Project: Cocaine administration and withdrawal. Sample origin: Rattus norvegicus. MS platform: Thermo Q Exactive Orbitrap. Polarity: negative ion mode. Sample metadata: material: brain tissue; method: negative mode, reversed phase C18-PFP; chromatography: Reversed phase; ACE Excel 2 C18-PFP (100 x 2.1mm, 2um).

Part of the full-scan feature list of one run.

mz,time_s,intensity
288.2,159,2.7e4
570.5,159,1.0e4
123.0,159,8.5e3
897.6,160,1.8e4
793.1,160,7.7e3
501.2,160,5.9e3
886.4,160,2.3e4
898.2,160,1.0e4
241.1,161,6.7e3
261.2,161,6.0e3
932.6,161,1.4e4
562.2,162,1.2e4
875.7,162,1.1e4
933.2,162,6.8e3
922.8,162,6.7e3
337.1,162,5.7e3
271.1,162,2.4e4
951.3,162,2.0e4
876.2,162,7.8e3
916.6,163,1.6e4
951.7,163,8.9e3
571.3,163,1.9e4
471.3,163,9.9e3
468.2,163,8.4e3
917.3,163,7.1e3
522.1,163,6.9e3
458.2,163,6.3e3
871.5,163,5.9e3
996.6,164,7.1e3
837.1,164,2.1e4
814.3,164,1.6e4
355.2,164,8.1e3
383.2,164,5.9e3
851.2,164,5.8e3
442.0,164,5.7e3
828.8,165,2.4e4
436.2,165,2.2e4
859.2,165,8.2e3
587.9,165,1.4e4
304.1,165,9.8e3
475.0,165,7.5e3
602.0,165,6.8e3
881.3,165,6.6e3
903.5,165,6.3e3
922.1,166,2.3e4
242.2,166,1.5e4
378.2,166,1.1e4
520.1,166,1.0e4
781.1,166,9.6e3
380.3,166,7.0e3
467.1,166,6.3e3
780.4,166,6.2e3
845.4,166,1.1e4
498.1,166,8.9e3
207.1,166,6.0e3
800.2,167,2.4e4
230.2,167,1.6e4
229.2,167,1.1e4
359.2,167,1.1e4
847.3,167,8.1e3
631.3,167,7.9e3
759.9,167,7.2e3
845.1,167,1.4e4
793.3,167,6.2e3
425.3,168,1.2e4
377.2,168,8.5e3
969.2,168,7.3e3
462.2,168,6.4e3
305.0,168,1.6e4
839.1,168,1.2e4
370.2,168,6.7e3
861.1,168,1.2e4
444.2,168,7.6e3
931.4,168,6.4e3
850.0,168,6.1e3
410.3,169,2.3e4
736.2,169,8.5e3
413.2,169,6.3e3
265.1,169,3.0e4
996.6,169,1.7e4
379.1,170,2.6e4
750.1,170,2.6e4
997.1,170,1.3e4
263.1,170,1.3e4
229.1,170,1.1e4
761.2,170,7.1e3
359.1,170,1.2e4
574.2,171,9.9e3
940.3,171,8.2e3
953.6,171,8.0e3
760.6,171,6.7e3
950.8,171,6.6e3
522.1,171,9.2e3
515.3,171,8.4e3
206.0,172,2.5e4
543.3,172,1.1e4
207.0,172,6.5e3
354.2,172,5.7e3
699.2,173,1.9e4
350.1,173,1.0e4
